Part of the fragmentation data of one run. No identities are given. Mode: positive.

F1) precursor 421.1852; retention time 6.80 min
mz = [225.128, 229.123, 255.138, 283.133, 297.148, 315.159, 325.144, 329.174, 343.155, 357.170, 371.151, 375.181, 385.163, 403.174];
intensity = [41, 40, 43, 58, 40, 50, 49, 54, 55, 70, 47, 44, 53, 100];

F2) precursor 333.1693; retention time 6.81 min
mz = [107.085, 119.086, 157.101, 159.117, 171.117, 185.096, 213.128, 227.143, 269.154, 273.149, 287.164, 301.117, 315.159, 333.169];
intensity = [18, 18, 32, 18, 20, 21, 19, 21, 29, 20, 32, 34, 45, 100];

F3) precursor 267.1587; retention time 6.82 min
mz = [119.086, 133.101, 151.075, 163.076, 189.127, 193.086, 207.101, 207.138, 211.096, 217.123, 221.116, 235.133, 249.148, 267.158];
intensity = [17, 14, 85, 22, 46, 50, 22, 27, 28, 15, 13, 57, 49, 100];

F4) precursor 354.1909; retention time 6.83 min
mz = [80.050, 88.039, 95.086, 161.096, 166.087, 175.112, 202.122, 203.107, 262.143, 291.159, 294.170, 319.154, 322.165, 337.165];
intensity = [24, 52, 45, 21, 20, 29, 33, 26, 33, 24, 100, 38, 23, 34];

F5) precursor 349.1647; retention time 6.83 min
mz = [81.070, 119.085, 159.118, 225.128, 229.122, 243.138, 257.153, 271.133, 285.148, 289.143, 303.158, 331.154, 331.190, 349.164];
intensity = [29, 23, 23, 23, 24, 27, 32, 26, 37, 26, 38, 50, 28, 100];

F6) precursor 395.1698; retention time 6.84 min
mz = [173.096, 215.108, 229.122, 243.138, 257.117, 271.133, 285.111, 299.128, 303.122, 317.138, 331.154, 363.145, 377.159, 395.172];
intensity = [26, 29, 29, 31, 39, 43, 34, 28, 34, 43, 37, 37, 43, 100];

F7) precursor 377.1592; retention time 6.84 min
mz = [215.106, 239.107, 243.101, 257.117, 271.133, 285.148, 303.123, 313.143, 313.180, 315.159, 331.153, 359.149, 359.187, 377.158];
intensity = [18, 15, 24, 29, 17, 16, 19, 24, 16, 15, 20, 73, 15, 100];

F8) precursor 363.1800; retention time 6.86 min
mz = [107.086, 133.101, 173.096, 183.117, 243.138, 257.153, 271.168, 285.149, 299.163, 317.175, 327.159, 331.120, 345.170, 363.180];
intensity = [29, 29, 28, 27, 26, 28, 28, 35, 42, 46, 34, 26, 74, 100];

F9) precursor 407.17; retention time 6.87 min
mz = [241.122, 255.137, 269.117, 283.133, 297.148, 301.143, 329.138, 343.192, 347.150, 371.189, 375.142, 389.153, 389.205, 407.169];
intensity = [20, 13, 16, 12, 12, 14, 17, 18, 14, 14, 16, 19, 13, 100];

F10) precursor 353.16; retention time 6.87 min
mz = [152.044, 173.096, 187.112, 215.107, 229.123, 233.117, 247.132, 275.127, 289.143, 293.135, 307.154, 321.132, 335.149, 353.158];
intensity = [10, 9, 7, 10, 10, 8, 7, 13, 9, 11, 8, 7, 10, 100];

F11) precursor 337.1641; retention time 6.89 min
mz = [157.102, 159.117, 171.117, 175.112, 217.123, 231.137, 245.117, 245.153, 259.132, 273.149, 291.159, 301.143, 319.154, 337.163];
intensity = [26, 20, 23, 23, 24, 35, 23, 30, 24, 39, 39, 21, 55, 100];

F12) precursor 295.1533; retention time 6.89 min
mz = [111.044, 121.101, 161.133, 173.096, 175.112, 189.127, 191.107, 207.138, 217.123, 231.138, 249.149, 259.133, 277.144, 295.154];
intensity = [42, 80, 45, 37, 40, 45, 55, 36, 41, 100, 52, 72, 80, 50];

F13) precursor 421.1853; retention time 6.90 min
mz = [107.086, 109.065, 227.107, 241.122, 269.153, 297.148, 315.157, 325.144, 339.159, 343.155, 357.170, 385.163, 389.161, 403.173];
intensity = [72, 69, 74, 84, 68, 81, 69, 94, 84, 95, 99, 67, 77, 100];

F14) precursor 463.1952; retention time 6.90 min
mz = [93.070, 109.065, 119.086, 121.101, 133.101, 145.101, 229.123, 265.122, 281.154, 353.176, 385.166, 417.190, 445.186, 447.347];
intensity = [76, 69, 98, 92, 100, 91, 79, 77, 71, 89, 87, 45, 86, 45];

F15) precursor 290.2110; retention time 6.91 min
mz = [81.070, 91.054, 95.086, 105.070, 109.101, 117.070, 129.070, 131.086, 143.086, 181.101, 237.164, 255.174, 272.200, 290.211];
intensity = [18, 94, 19, 19, 18, 89, 27, 100, 26, 24, 39, 18, 30, 96];

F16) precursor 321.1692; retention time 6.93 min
mz = [83.086, 93.070, 95.049, 95.086, 97.065, 109.065, 111.080, 121.065, 139.075, 145.101, 157.086, 165.091, 303.159, 321.170];
intensity = [11, 25, 22, 15, 20, 13, 45, 14, 100, 12, 84, 14, 18, 24];

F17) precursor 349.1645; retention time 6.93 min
mz = [157.101, 183.117, 197.133, 243.138, 257.153, 271.133, 285.148, 285.184, 289.144, 303.158, 313.143, 331.154, 331.191, 349.165];
intensity = [27, 24, 23, 30, 30, 26, 39, 25, 29, 46, 25, 61, 33, 100];

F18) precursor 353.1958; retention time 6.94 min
mz = [81.070, 83.086, 93.070, 95.049, 95.086, 97.065, 109.065, 111.080, 119.086, 121.065, 139.075, 147.081, 157.086, 165.091];
intensity = [5, 10, 18, 14, 12, 18, 10, 36, 8, 11, 100, 6, 97, 13];

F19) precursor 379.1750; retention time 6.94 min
mz = [81.070, 171.117, 241.123, 255.139, 269.153, 273.149, 301.143, 315.159, 319.155, 333.170, 343.154, 361.126, 361.165, 379.175];
intensity = [30, 31, 32, 35, 29, 30, 47, 47, 33, 51, 37, 38, 71, 100];

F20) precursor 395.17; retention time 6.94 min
mz = [159.117, 187.111, 215.107, 229.122, 243.138, 257.117, 271.133, 289.143, 299.128, 317.138, 331.154, 363.141, 377.159, 395.170];
intensity = [24, 23, 31, 32, 28, 33, 29, 30, 27, 40, 36, 27, 39, 100];

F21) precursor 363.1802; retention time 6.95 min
mz = [145.101, 171.116, 225.128, 229.123, 243.138, 257.154, 281.153, 285.148, 299.163, 303.159, 317.175, 327.160, 345.170, 363.180];
intensity = [23, 21, 21, 24, 23, 29, 21, 30, 46, 22, 38, 28, 60, 100];

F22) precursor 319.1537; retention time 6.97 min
mz = [135.081, 171.117, 199.112, 213.128, 227.144, 241.122, 255.138, 259.095, 259.133, 273.148, 283.133, 301.143, 301.179, 319.154];
intensity = [16, 19, 31, 43, 23, 63, 63, 20, 39, 27, 24, 100, 15, 73];

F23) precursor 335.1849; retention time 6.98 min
mz = [105.070, 107.085, 119.086, 121.065, 145.101, 157.101, 159.117, 187.112, 229.123, 271.134, 289.180, 317.138, 317.175, 335.185];
intensity = [41, 53, 86, 49, 41, 41, 46, 44, 45, 41, 42, 58, 60, 100];

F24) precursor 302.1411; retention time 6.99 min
mz = [79.054, 81.070, 91.054, 93.070, 95.086, 107.086, 126.022, 133.101, 135.081, 135.117, 149.133, 159.117, 177.128, 302.142];
intensity = [21, 20, 11, 62, 12, 30, 98, 21, 13, 77, 42, 24, 100, 32];

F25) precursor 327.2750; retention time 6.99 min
mz = [81.070, 152.143, 153.127, 170.154, 195.150, 212.176, 235.096, 249.111, 250.217, 267.243, 268.227, 293.221, 310.248, 327.275];
intensity = [4, 18, 3, 14, 4, 33, 3, 3, 6, 10, 14, 4, 14, 100];

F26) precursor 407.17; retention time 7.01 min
mz = [171.117, 241.123, 255.137, 287.127, 301.143, 311.127, 329.137, 343.155, 343.191, 347.150, 375.144, 389.153, 389.202, 407.168];
intensity = [13, 14, 13, 14, 15, 14, 17, 17, 15, 16, 19, 21, 19, 100];

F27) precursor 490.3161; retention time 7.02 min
mz = [81.034, 81.070, 82.065, 91.054, 93.070, 109.065, 110.097, 150.128, 416.316, 444.310, 454.296, 462.322, 472.306, 490.317];
intensity = [2, 3, 3, 2, 4, 2, 83, 2, 9, 2, 3, 3, 38, 100];

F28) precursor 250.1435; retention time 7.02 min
mz = [94.065, 97.065, 134.096, 148.112, 154.086, 162.091, 162.128, 172.112, 176.106, 190.123, 191.130, 218.118, 232.133, 250.144];
intensity = [2, 14, 6, 1, 1, 7, 7, 4, 2, 32, 5, 1, 2, 100];

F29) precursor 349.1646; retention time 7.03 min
mz = [157.101, 171.117, 183.117, 201.128, 229.122, 243.138, 257.153, 271.133, 285.149, 303.159, 313.143, 313.180, 331.154, 349.163];
intensity = [27, 24, 27, 25, 27, 30, 30, 27, 33, 41, 24, 25, 56, 100];

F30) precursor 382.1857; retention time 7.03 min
mz = [95.086, 145.101, 155.107, 157.101, 173.096, 185.096, 201.091, 202.123, 217.122, 234.149, 262.143, 276.159, 294.169, 336.181];
intensity = [95, 52, 28, 33, 29, 34, 50, 27, 37, 30, 84, 100, 38, 69];

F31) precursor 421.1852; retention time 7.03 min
mz = [107.086, 109.065, 143.085, 145.134, 157.101, 161.096, 297.148, 343.153, 357.170, 375.180, 385.164, 389.160, 403.170, 421.185];
intensity = [14, 14, 14, 14, 13, 14, 18, 18, 19, 14, 14, 18, 17, 100];

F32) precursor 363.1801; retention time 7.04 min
mz = [157.102, 171.117, 173.096, 239.143, 257.154, 271.170, 281.153, 285.148, 299.164, 303.159, 317.175, 327.158, 345.170, 363.180];
intensity = [27, 26, 26, 26, 30, 27, 26, 28, 48, 26, 45, 37, 58, 100];

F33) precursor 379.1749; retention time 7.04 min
mz = [199.112, 227.107, 241.122, 255.137, 283.133, 287.128, 301.143, 315.158, 319.154, 333.169, 343.154, 361.126, 361.165, 379.175];
intensity = [32, 33, 37, 29, 35, 32, 39, 35, 35, 35, 29, 30, 59, 100];

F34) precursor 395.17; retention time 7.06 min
mz = [107.085, 215.107, 229.121, 243.138, 257.117, 271.133, 289.143, 299.128, 303.122, 317.138, 331.154, 363.143, 377.153, 395.171];
intensity = [28, 32, 31, 32, 36, 34, 28, 35, 27, 40, 29, 30, 33, 100];

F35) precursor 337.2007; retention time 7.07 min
mz = [97.029, 129.055, 151.076, 175.112, 189.127, 207.138, 217.122, 231.138, 235.133, 259.133, 273.149, 305.174, 319.153, 337.201];
intensity = [27, 7, 28, 8, 14, 16, 8, 7, 100, 7, 7, 11, 11, 90];

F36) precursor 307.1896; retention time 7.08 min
mz = [109.065, 111.081, 123.080, 151.076, 159.117, 187.112, 189.127, 207.138, 231.138, 249.149, 271.169, 289.143, 289.180, 307.190];
intensity = [9, 5, 13, 100, 5, 6, 27, 42, 5, 5, 5, 5, 12, 23];

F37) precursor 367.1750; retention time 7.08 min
mz = [109.065, 159.117, 187.112, 229.123, 243.138, 257.117, 271.133, 275.128, 285.148, 289.143, 303.159, 317.137, 349.165, 367.175];
intensity = [55, 56, 62, 77, 73, 58, 69, 54, 57, 74, 75, 55, 70, 100];

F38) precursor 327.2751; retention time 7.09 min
mz = [116.107, 140.143, 152.143, 153.128, 170.154, 194.165, 195.149, 212.176, 250.216, 267.243, 268.227, 293.222, 310.248, 327.275];
intensity = [2, 4, 19, 4, 14, 4, 5, 35, 8, 10, 16, 4, 14, 100];

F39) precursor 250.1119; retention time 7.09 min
mz = [134.046, 165.023, 182.050, 194.049, 250.112];
intensity = [4, 3, 100, 16, 54];

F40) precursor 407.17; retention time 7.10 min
mz = [197.133, 241.123, 255.138, 269.116, 283.133, 301.143, 329.141, 329.173, 343.191, 347.150, 375.142, 389.152, 389.203, 407.169];
intensity = [16, 17, 15, 16, 15, 16, 16, 18, 15, 16, 17, 22, 17, 100];

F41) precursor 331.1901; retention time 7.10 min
mz = [83.049, 157.101, 161.097, 171.117, 201.127, 229.122, 231.139, 257.117, 271.133, 285.149, 285.185, 313.143, 313.179, 331.190];
intensity = [27, 21, 21, 22, 21, 36, 42, 29, 22, 21, 40, 24, 56, 100];

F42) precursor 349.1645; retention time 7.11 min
mz = [107.085, 157.101, 183.117, 187.112, 243.138, 257.154, 271.133, 285.148, 289.143, 303.159, 313.143, 317.139, 331.154, 349.163];
intensity = [24, 25, 24, 25, 34, 26, 26, 37, 23, 46, 24, 24, 55, 100];

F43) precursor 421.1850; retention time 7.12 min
mz = [107.085, 109.065, 157.101, 269.154, 283.133, 297.149, 315.158, 329.138, 343.155, 357.171, 371.149, 375.180, 385.164, 403.175];
intensity = [77, 81, 75, 76, 85, 76, 97, 74, 95, 100, 81, 73, 94, 96];

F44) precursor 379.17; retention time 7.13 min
mz = [173.096, 213.127, 241.121, 255.138, 283.132, 301.143, 315.158, 319.154, 329.138, 333.169, 343.153, 347.150, 361.165, 379.174];
intensity = [26, 31, 29, 29, 33, 36, 37, 27, 34, 29, 37, 29, 51, 100];

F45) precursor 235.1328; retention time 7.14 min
mz = [105.070, 119.086, 133.101, 147.080, 147.117, 151.075, 161.060, 161.096, 175.076, 175.112, 177.091, 189.127, 217.123, 235.133];
intensity = [5, 6, 6, 6, 9, 28, 5, 6, 9, 15, 57, 12, 9, 100];

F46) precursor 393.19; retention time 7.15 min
mz = [133.101, 173.096, 227.107, 241.123, 255.138, 297.148, 311.164, 315.122, 315.159, 329.174, 357.169, 361.124, 375.181, 393.191];
intensity = [28, 27, 28, 36, 27, 27, 30, 35, 38, 41, 29, 33, 45, 100];

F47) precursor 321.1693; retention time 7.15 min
mz = [105.070, 117.070, 119.086, 131.086, 133.101, 143.086, 145.101, 169.102, 187.148, 211.148, 229.159, 275.164, 303.159, 321.169];
intensity = [45, 37, 44, 80, 45, 34, 100, 43, 56, 65, 63, 33, 57, 92];

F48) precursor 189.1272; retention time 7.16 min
mz = [105.070, 119.086, 131.086, 133.065, 133.101, 143.086, 145.101, 147.080, 147.117, 156.093, 159.117, 171.117, 174.104, 189.127];
intensity = [5, 10, 3, 2, 3, 4, 19, 4, 17, 25, 12, 61, 6, 100];

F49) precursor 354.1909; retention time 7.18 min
mz = [80.050, 88.039, 95.085, 175.112, 202.122, 203.106, 234.148, 262.144, 273.149, 291.159, 294.170, 319.153, 337.165, 354.194];
intensity = [18, 40, 34, 17, 23, 21, 17, 21, 17, 19, 79, 29, 27, 100];

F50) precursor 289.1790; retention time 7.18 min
mz = [85.065, 135.080, 175.075, 185.133, 187.112, 189.127, 205.122, 213.128, 219.138, 229.158, 231.138, 247.169, 271.169, 289.179];
intensity = [15, 12, 13, 12, 14, 16, 15, 26, 17, 20, 84, 11, 37, 100];

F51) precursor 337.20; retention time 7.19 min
mz = [97.028, 119.086, 151.075, 175.112, 189.127, 207.138, 217.122, 231.138, 235.133, 259.132, 273.148, 319.152, 319.190, 337.201];
intensity = [33, 14, 39, 16, 17, 19, 14, 14, 94, 15, 16, 23, 14, 100];

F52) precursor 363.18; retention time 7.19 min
mz = [157.101, 229.122, 243.101, 243.138, 257.153, 271.169, 285.148, 299.164, 303.122, 303.159, 317.174, 327.160, 345.169, 363.181];
intensity = [18, 19, 21, 20, 19, 30, 21, 33, 19, 27, 27, 20, 51, 100];

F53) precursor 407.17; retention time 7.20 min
mz = [241.122, 255.138, 269.117, 301.143, 315.123, 315.158, 329.138, 343.191, 361.163, 371.186, 375.142, 389.152, 389.202, 407.169];
intensity = [13, 12, 14, 16, 13, 12, 16, 12, 12, 13, 18, 16, 15, 100];

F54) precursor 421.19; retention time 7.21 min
mz = [107.086, 157.101, 159.117, 255.137, 297.148, 325.143, 343.154, 357.170, 361.165, 375.180, 389.160, 403.170, 403.214, 421.193];
intensity = [20, 22, 21, 21, 21, 22, 34, 26, 23, 21, 31, 33, 20, 100];

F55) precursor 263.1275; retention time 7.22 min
mz = [105.070, 119.086, 157.101, 161.096, 171.117, 175.112, 179.071, 189.055, 189.091, 203.106, 217.122, 245.117, 245.154, 263.127];
intensity = [9, 10, 12, 10, 7, 10, 23, 40, 8, 14, 12, 15, 10, 100];

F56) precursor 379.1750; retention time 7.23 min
mz = [119.086, 171.117, 173.096, 241.123, 255.138, 283.132, 287.163, 301.143, 315.159, 333.169, 347.150, 361.131, 361.163, 379.175];
intensity = [27, 28, 23, 30, 30, 28, 24, 46, 32, 34, 27, 34, 39, 100];

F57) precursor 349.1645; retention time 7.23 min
mz = [157.101, 171.117, 229.122, 243.138, 257.153, 271.133, 285.148, 289.143, 303.159, 313.179, 317.139, 331.154, 331.190, 349.163];
intensity = [23, 22, 26, 36, 25, 30, 36, 30, 30, 22, 25, 36, 51, 100];

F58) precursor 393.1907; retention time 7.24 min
mz = [81.070, 95.086, 107.085, 241.122, 255.138, 269.117, 269.152, 315.122, 315.158, 329.175, 343.155, 361.127, 375.181, 393.191];
intensity = [100, 52, 48, 48, 38, 38, 41, 48, 52, 47, 39, 93, 59, 99];

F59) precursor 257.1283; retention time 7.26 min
mz = [184.112, 197.083, 200.094, 201.139, 212.107, 214.108, 227.082, 228.089, 229.098, 229.134, 240.102, 241.098, 242.105, 257.129];
intensity = [9, 7, 11, 9, 20, 7, 6, 42, 37, 58, 8, 10, 59, 100];

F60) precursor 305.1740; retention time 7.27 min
mz = [145.101, 147.081, 159.117, 171.117, 173.096, 185.132, 199.112, 245.117, 245.154, 259.169, 263.164, 287.127, 287.164, 305.173];
intensity = [18, 20, 20, 20, 21, 18, 17, 23, 33, 24, 65, 17, 44, 100];

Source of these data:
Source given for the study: environmental samples
Mass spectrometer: Q Exactive
Sample: extract: PPL solid-phase extraction, methanol elution; latitude and longitude as deposited: 34.85 N, 121.55 W; method: C18 reverse phase, positive ESI, Q Exactive; material: seawater dissolved organic matter
Dataset: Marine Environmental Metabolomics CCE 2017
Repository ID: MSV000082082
